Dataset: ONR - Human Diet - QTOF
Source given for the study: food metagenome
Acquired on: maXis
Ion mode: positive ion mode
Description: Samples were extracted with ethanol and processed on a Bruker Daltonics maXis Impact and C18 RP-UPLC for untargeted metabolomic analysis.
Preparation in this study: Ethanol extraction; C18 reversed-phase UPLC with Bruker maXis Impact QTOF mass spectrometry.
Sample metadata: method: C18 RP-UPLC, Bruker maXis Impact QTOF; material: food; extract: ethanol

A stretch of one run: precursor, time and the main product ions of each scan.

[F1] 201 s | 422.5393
major (> 25 %): 131.0006; 149.0105; 167.0187
minor (≤ 25 %): 86.9759; 253.0469; 413.9756

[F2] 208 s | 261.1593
major (> 25 %): 160.0754
minor (≤ 25 %): 98.9744; 115.0553; 117.0558; 119.0519; 131.0024; 142.0665; 143.0724; 144.0450; 145.0542; 149.0127; 161.0799; 170.0604; 202.0870

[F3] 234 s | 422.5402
major (> 25 %): 131.0013; 149.0107
minor (≤ 25 %): 256.9645

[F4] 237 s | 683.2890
major (> 25 %): 683.2886
minor (≤ 25 %): 97.0290; 106.0302; 124.0379; 190.0509; 220.0621; 220.9353; 238.0718; 317.0843; 318.0933; 389.1941; 390.1938; 407.2055; 544.1553; 622.0319

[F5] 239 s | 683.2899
major (> 25 %): 683.2917
minor (≤ 25 %): 97.0289; 220.0616; 238.0686; 239.0724; 317.0852; 389.1941; 390.1950; 520.0765; 544.1691; 622.0276

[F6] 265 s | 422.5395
major (> 25 %): 131.0031; 149.0122
minor (≤ 25 %): 112.9885; 116.9857; 270.9801; 413.9742

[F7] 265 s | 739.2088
major (> 25 %): 301.0714
minor (≤ 25 %): 97.0272; 127.0386; 129.0534; 133.0509; 145.0484; 187.0608; 271.0816; 302.0752; 303.0822; 644.0095; 645.0164

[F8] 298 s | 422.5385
major (> 25 %): 112.9923; 131.0013; 149.0117; 365.1077
minor (≤ 25 %): 298.9084

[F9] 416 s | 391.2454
major (> 25 %): 391.2463

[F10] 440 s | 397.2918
major (> 25 %): 397.2922
minor (≤ 25 %): 115.9599; 133.9683; 337.2062; 379.3147

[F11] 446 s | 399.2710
major (> 25 %): 283.2634; 399.2715
minor (≤ 25 %): 81.0472; 115.9582; 122.0795; 124.0821; 131.0004; 133.9717; 284.2670; 311.2945; 313.2798; 379.3134

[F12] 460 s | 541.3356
major (> 25 %): 541.3353
minor (≤ 25 %): 86.0965; 93.0740; 104.1081; 146.9817; 184.0758; 185.0432; 341.2046; 341.3065; 487.2809

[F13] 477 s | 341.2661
major (> 25 %): 283.2637; 341.2661
minor (≤ 25 %): 284.2675

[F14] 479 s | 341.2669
major (> 25 %): 283.2627; 284.2668
minor (≤ 25 %): 142.1594; 341.2649

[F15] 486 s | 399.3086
major (> 25 %): 399.3102
minor (≤ 25 %): 72.9378; 112.0272; 133.9693; 205.0365; 223.0499; 283.2668; 311.2944; 379.3148; 380.3224

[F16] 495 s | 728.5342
major (> 25 %): 377.2663
minor (≤ 25 %): 197.1192; 206.1267; 337.2056; 374.2585; 374.7619; 375.2635; 378.2717; 379.2757

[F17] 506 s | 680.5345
major (> 25 %): 353.2662
minor (≤ 25 %): 112.0284; 223.0491; 231.1431; 350.2568; 350.7589; 354.2698

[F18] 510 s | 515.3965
major (> 25 %): 223.0491; 231.1433; 313.2059; 331.2164; 350.2577; 350.7599; 387.2420
minor (≤ 25 %): 71.0863; 85.1034; 95.0853; 109.1007; 112.0284; 121.0325; 131.0018; 149.0129; 167.0206; 194.1240; 224.0542; 232.1454; 239.2383; 240.1481; 295.1941; 296.1974; 313.2718; 314.2088; 314.2791; 332.2186; 333.2192; 349.2249; 351.2600; 352.2570; 359.2609; 369.2302; 388.2451; 405.2534; 406.2558

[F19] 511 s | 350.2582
major (> 25 %): 131.0014; 149.0122; 223.0487; 295.1945; 313.2047; 331.2151
minor (≤ 25 %): 71.0849; 81.0692; 83.0867; 85.1005; 90.0154; 95.0870; 96.0902; 97.1014; 98.9768; 109.1023; 112.0296; 112.9926; 121.0346; 123.1154; 151.0108; 163.0800; 167.0244; 231.1424; 239.2373; 240.1468; 240.2433; 296.2000; 313.2741; 314.2057; 314.2762; 332.2202; 350.2614

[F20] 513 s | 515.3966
major (> 25 %): 112.0289; 223.0488; 231.1429; 295.1988; 313.2070; 331.2161; 350.2587; 350.7604; 387.2446
minor (≤ 25 %): 81.0708; 85.1033; 97.1007; 121.0312; 123.0404; 131.0022; 137.0582; 149.0116; 167.0250; 181.0826; 203.1300; 205.0382; 212.1393; 237.1133; 296.1982; 313.2717; 314.2107; 332.2180; 335.2111; 351.2595; 359.2593; 369.2345; 388.2453; 405.2514; 406.2639; 461.2805; 512.3669

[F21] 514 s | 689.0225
major (> 25 %): 184.0731; 231.1432; 313.2722; 350.2596; 353.2659; 354.2703; 355.2728; 363.2655
minor (≤ 25 %): 71.0880; 83.0845; 95.0841; 158.9645; 223.0478; 239.1314; 239.2388; 244.1513; 271.1199; 309.1610; 311.1696; 313.1667; 314.2823; 329.1792; 347.1891; 350.7575; 356.2742; 358.2460; 362.2599; 363.7725; 364.2705; 385.2029; 387.2391; 402.2194; 403.2128; 404.2221; 445.3043; 687.4390

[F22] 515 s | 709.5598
major (> 25 %): 353.2669; 379.2823
minor (≤ 25 %): 354.2705; 355.2729; 363.2623; 380.2856; 381.2893

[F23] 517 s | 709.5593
major (> 25 %): 353.2660; 379.2808
minor (≤ 25 %): 354.2737; 363.2681; 363.7686; 368.2900; 380.2839; 707.4627

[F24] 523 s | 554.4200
major (> 25 %): 244.1506; 339.2217; 376.2721; 376.7744; 551.6336; 552.6325
minor (≤ 25 %): 83.0868; 97.1048; 112.0296; 121.0337; 131.0014; 149.0116; 197.0764; 207.1316; 223.0500; 223.0944; 224.0564; 253.1079; 265.2521; 293.1384; 311.2943; 321.2117; 322.2177; 339.2901; 340.2224; 340.2909; 357.2251; 358.2386; 377.2790; 379.2747; 395.2509; 413.2570; 414.2603; 477.3143; 550.6296; 552.3479

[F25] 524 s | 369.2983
major (> 25 %): 369.2976
minor (≤ 25 %): 83.0862; 197.0782; 309.2819; 311.2971; 341.2523

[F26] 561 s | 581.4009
major (> 25 %): 581.4053
minor (≤ 25 %): 269.1375; 325.1620; 368.3526; 369.3561; 558.0134; 578.5748; 578.6568; 579.3568; 579.6623

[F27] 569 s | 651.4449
major (> 25 %): 651.4437
minor (≤ 25 %): 264.2666; 307.1520; 339.1769; 340.1802; 395.2027; 585.4119; 649.4476

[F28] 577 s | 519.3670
major (> 25 %): 163.1216; 165.0910; 517.3767; 519.3683
minor (≤ 25 %): 399.2882; 500.4561

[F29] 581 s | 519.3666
major (> 25 %): 519.3655
minor (≤ 25 %): 207.1033; 211.0966; 275.1255; 516.4086; 517.3715

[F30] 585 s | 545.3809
major (> 25 %): 545.3820
minor (≤ 25 %): 165.0912; 207.1020; 233.1138; 289.1405; 298.3484; 339.2878; 543.3887

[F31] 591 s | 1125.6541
major (> 25 %): 1125.6548
minor (≤ 25 %): 337.2744; 845.4102; 846.4222; 847.4215

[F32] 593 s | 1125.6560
major (> 25 %): 1125.6531
minor (≤ 25 %): 599.5020; 745.4996; 804.5458; 847.4213

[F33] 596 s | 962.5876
major (> 25 %): 962.5886
minor (≤ 25 %): 681.3464; 682.3489; 683.3579; 684.3629

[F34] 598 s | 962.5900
major (> 25 %): 962.5883
minor (≤ 25 %): 337.2808; 405.1384; 519.2956; 681.3438; 682.3480; 683.3590; 684.3691; 736.5308; 737.5395; 738.5308; 799.5381; 820.5586

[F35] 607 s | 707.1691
major (> 25 %): 707.1679
minor (≤ 25 %): 163.1096; 184.0724; 223.0665; 224.0687; 225.0461; 266.9976; 277.2112; 281.0547; 283.0558; 287.0067; 293.2127; 299.0628; 301.0644; 335.2182; 339.2914; 341.0214; 343.0145; 355.0720; 356.0686; 357.0684; 358.0629; 361.0271; 367.2465; 372.1054; 373.1040; 430.0852; 431.0891; 606.4739; 615.4911; 617.5078; 673.5016; 674.5089; 675.5096; 705.3612; 705.5266

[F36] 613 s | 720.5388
major (> 25 %): 720.5384
minor (≤ 25 %): 120.9657; 184.0762; 185.0426; 229.1502; 540.4723; 576.5097; 577.5125; 599.5051; 621.4849; 622.4916; 623.4915; 627.4615; 717.5192; 717.5652

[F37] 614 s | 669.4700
major (> 25 %): 669.4691
minor (≤ 25 %): 123.0412; 195.1029; 235.1706; 251.0891; 265.1014; 311.2921; 312.2964; 329.1539; 331.1905; 333.2034; 334.2087; 335.2161; 337.2778; 370.2555; 387.2170; 389.2288; 390.2274; 391.2544; 573.4802; 575.4985; 667.3542; 667.4140; 667.4870; 667.6472

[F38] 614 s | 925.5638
major (> 25 %): 290.0393; 326.0615; 925.5604
minor (≤ 25 %): 120.9671; 164.0093; 206.0195; 228.0819; 237.1104; 291.0474; 308.0493; 309.0526; 326.0181; 327.0647; 328.0652; 599.5026; 600.5104; 621.4869; 622.4896; 623.4930; 719.4577; 720.4618; 762.4981; 763.5010; 888.5449; 889.5376; 921.7408; 922.0117; 922.7504; 923.5346; 923.7657

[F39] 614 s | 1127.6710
major (> 25 %): 1127.6708
minor (≤ 25 %): 145.0471; 845.4110; 963.6041

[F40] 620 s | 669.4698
major (> 25 %): 669.4702
minor (≤ 25 %): 95.0887; 123.0443; 138.0611; 177.0872; 235.1312; 237.1093; 249.1134; 253.1061; 283.2654; 307.1554; 311.2951; 312.2969; 333.2054; 334.2081; 335.2161; 336.2255; 337.2737; 389.2276; 391.2478; 531.3651; 575.4996; 604.4708; 653.4553; 666.6395; 667.3837; 667.4551; 667.5150
